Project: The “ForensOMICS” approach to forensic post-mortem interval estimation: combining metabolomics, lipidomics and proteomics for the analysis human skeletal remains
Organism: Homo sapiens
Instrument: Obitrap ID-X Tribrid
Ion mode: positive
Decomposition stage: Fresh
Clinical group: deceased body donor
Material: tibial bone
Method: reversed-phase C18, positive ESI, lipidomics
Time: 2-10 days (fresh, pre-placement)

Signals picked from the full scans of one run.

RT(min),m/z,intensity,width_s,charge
0.14,924.1413,1.2e6,8,-
0.14,1037.7764,8.4e5,9,-
0.14,651.4856,7.1e5,4,-
0.17,946.1547,7.7e5,9,-
0.17,1184.8465,7.6e5,8,-
0.17,1097.7973,7.4e5,7,-
0.17,1053.7708,6.4e5,8,-
0.22,1124.8251,1.9e6,4,-
0.22,1080.7988,1.6e6,7,1
0.22,964.7153,1.2e6,8,-
0.22,1169.8547,1.2e6,4,-
0.22,783.5633,9.4e5,2,-
0.22,1140.8198,9.3e5,4,-
0.22,672.5265,8.2e5,2,-
0.22,651.4856,7.9e5,3,-
0.22,629.4705,7.1e5,2,2
0.22,909.6235,6.6e5,3,-
0.46,1081.8018,8.4e5,4,-
0.47,1124.8249,1.5e6,5,-
0.47,1036.7725,1.3e6,5,-
0.47,1184.8451,6.9e5,5,1
0.47,539.7191,6.6e5,3,-
0.54,866.0991,1.1e6,2,-
0.54,1052.7664,8.8e5,3,-
0.54,776.5733,6.6e5,2,-
0.54,1141.8237,6.2e5,2,-
0.61,1140.8196,8.5e5,23,-
0.61,946.1540,7.9e5,6,-
0.61,910.1247,6.3e5,4,-
0.61,700.5579,6.3e5,11,-
0.61,819.5117,6.3e5,4,-
0.64,510.4375,6.9e5,11,-
0.65,528.4072,7.3e5,15,-
0.65,646.9712,7.0e5,6,-
0.65,731.4597,7.0e5,19,-
0.67,508.3267,7.1e5,7,-
0.69,865.5968,8.7e5,20,-
0.73,519.0436,1.2e6,17,-
0.73,483.8795,8.7e5,11,-
0.73,728.5893,7.5e5,30,-
0.73,594.9476,7.1e5,12,-
0.77,923.6392,7.7e5,32,1
0.78,843.5841,1.2e6,6,-
0.78,537.6779,9.8e5,4,-
0.79,651.7913,6.7e5,4,-
0.86,1168.8505,1.3e6,11,1
0.86,905.6969,9.6e5,17,-
0.86,1125.8281,9.4e5,8,-
0.86,622.4408,8.9e5,12,-
0.86,636.4468,8.6e5,6,-
0.86,888.1115,8.0e5,6,-
0.86,861.6706,7.3e5,11,-
0.86,651.4851,7.0e5,6,-
0.86,815.0785,7.0e5,32,-
1.37,1080.7986,1.6e6,7,1
1.37,772.6155,1.0e6,7,-
1.37,1052.7679,9.6e5,8,-
1.37,876.6623,9.2e5,8,-
1.37,1140.8198,7.9e5,9,1
1.37,1009.7453,6.9e5,5,-
1.37,887.6107,6.4e5,6,1
1.37,684.5628,6.3e5,9,-
1.50,552.6872,6.4e5,9,-
1.53,709.4464,1.1e6,4,1
1.53,753.9741,8.5e5,8,2
1.53,567.3626,7.3e5,4,-
1.53,841.5245,7.2e5,4,2
1.53,1184.8459,6.6e5,15,-
1.54,775.4857,1.2e6,3,2
1.54,797.4989,1.0e6,3,2
1.54,819.5119,8.7e5,3,2
1.54,523.0021,8.6e5,7,3
1.54,508.3266,8.6e5,6,3
1.54,537.6773,8.0e5,8,3
1.54,665.9217,7.6e5,11,-
1.54,493.6516,6.6e5,5,-
1.55,1124.8245,1.3e6,4,-
1.55,552.3526,8.9e5,6,-
1.56,687.4334,1.4e6,8,2
1.56,753.4725,1.1e6,4,-
1.56,731.4596,1.0e6,5,2
1.56,709.9484,7.9e5,5,2
1.56,599.3804,7.0e5,8,-
1.56,567.0281,6.3e5,7,-
1.57,665.4202,1.2e6,5,-
1.59,643.4073,1.1e6,8,2
1.59,621.3939,9.0e5,7,2
1.59,650.3964,6.3e5,6,2
1.59,672.4102,6.2e5,5,-
1.63,608.3863,2.6e6,3,1
1.63,696.4387,1.3e6,3,-
1.63,692.3739,1.1e6,3,-
1.63,740.4652,9.5e5,4,-
1.63,623.3168,9.2e5,4,-
1.63,807.4356,8.6e5,3,-
1.63,527.4356,8.1e5,3,-
1.63,686.3816,7.4e5,4,-
1.63,578.2930,7.2e5,5,-
1.63,566.2942,7.2e5,4,-
1.63,495.2578,7.1e5,5,-
1.63,876.6623,6.7e5,3,-
1.63,742.3874,6.7e5,6,-
1.63,511.2522,6.4e5,5,-
1.63,883.4343,6.4e5,3,-
1.63,554.2950,6.3e5,5,-
1.64,564.3598,3.8e6,3,1
1.64,652.4124,1.9e6,3,1
1.64,665.3658,7.6e5,6,1
1.64,552.2792,6.8e5,5,-
1.64,509.2730,6.7e5,6,-
1.64,964.7144,6.5e5,4,-
1.64,637.3336,6.4e5,6,-
1.65,437.2369,2.7e6,3,1
1.65,525.2889,2.4e6,3,1
1.65,481.2631,2.4e6,3,-
1.65,569.3144,1.3e6,3,-
1.65,1168.8497,1.2e6,5,1
1.65,1124.8240,9.8e5,5,1
1.65,371.2291,8.7e5,6,-
1.65,1096.7944,8.4e5,5,-
1.65,538.3005,7.7e5,5,-
1.65,1081.8024,7.7e5,6,-
1.65,467.2626,7.0e5,5,-
1.65,453.2470,6.4e5,4,-
1.65,497.2731,6.4e5,6,-
1.65,1184.8459,6.4e5,3,-
1.66,580.3101,8.3e5,7,-
1.66,651.3496,7.2e5,4,-
1.66,550.2996,6.5e5,3,-
1.67,489.2449,1.1e6,5,-
1.67,447.2343,9.2e5,6,-
1.67,477.2451,8.1e5,4,-
1.67,619.4400,7.9e5,6,-
1.67,487.3622,6.8e5,7,-
1.67,483.2577,6.5e5,5,-
1.67,481.2427,6.4e5,5,-
1.67,517.2395,6.4e5,4,-
1.68,393.2111,3.0e6,3,-
1.68,419.1914,2.0e6,6,-
1.68,397.2093,1.6e6,7,-
1.68,424.2205,1.0e6,6,-
1.68,367.1990,1.0e6,5,-
1.68,376.1970,8.5e5,6,-
1.68,602.2928,8.4e5,5,-
1.68,525.2686,8.3e5,5,-
1.68,412.2204,8.2e5,7,-
1.68,608.3408,7.8e5,7,-
1.68,434.2392,7.5e5,2,-
1.68,426.2361,7.2e5,6,-
1.68,630.3244,7.1e5,6,-
1.68,392.1924,7.0e5,5,-
1.68,448.2185,6.8e5,6,-
1.68,520.3153,6.8e5,7,-
1.68,382.2100,6.7e5,5,-
1.68,406.2076,6.5e5,4,-
1.69,475.2658,6.7e5,7,-
1.72,533.2713,8.4e5,3,-
1.72,434.2025,7.5e5,6,-
1.72,395.1933,6.3e5,7,-
1.73,355.1986,2.0e6,6,1
1.73,377.1812,1.8e6,3,-
1.73,579.3623,1.7e6,6,2
1.73,601.3756,1.4e6,6,2
1.73,432.2632,7.8e5,5,-
1.73,405.2125,7.6e5,6,-
1.73,476.2894,7.5e5,6,-
1.73,375.1655,6.8e5,7,-
1.73,557.3489,1.8e6,6,2
1.73,623.3887,1.2e6,6,2
1.73,645.4019,9.0e5,6,2
1.73,442.3027,7.7e5,6,-
1.73,353.1828,7.6e5,8,-
1.73,667.4155,7.2e5,7,2
1.76,535.3362,1.8e6,6,2
1.76,513.3231,1.8e6,6,2
1.77,832.5065,3.1e6,6,1
1.77,876.5320,2.8e6,4,1
1.77,920.5586,2.2e6,5,1
1.77,964.5855,2.0e6,5,1
1.77,491.3104,1.9e6,6,2
1.77,469.2972,1.5e6,5,2
1.77,1008.6112,1.3e6,6,1
1.77,697.4333,1.2e6,6,2
1.77,383.2304,9.5e5,6,-
1.77,1052.6373,8.0e5,5,1
1.77,719.4455,7.6e5,4,2
1.77,398.2764,7.4e5,3,-
1.77,741.4597,6.9e5,2,-
1.78,653.4071,1.4e6,6,-
1.78,631.8956,1.2e6,7,-
1.79,447.2841,6.6e5,5,2
1.80,788.4804,2.8e6,6,1
1.80,744.4546,2.3e6,8,1
1.80,675.4200,1.6e6,6,2
1.81,609.3807,2.2e6,8,2
1.81,700.4283,2.0e6,8,1
1.81,631.3938,1.9e6,7,-
1.81,653.9088,1.4e6,6,-
1.84,565.3545,2.2e6,8,2
1.84,543.3413,2.1e6,9,1
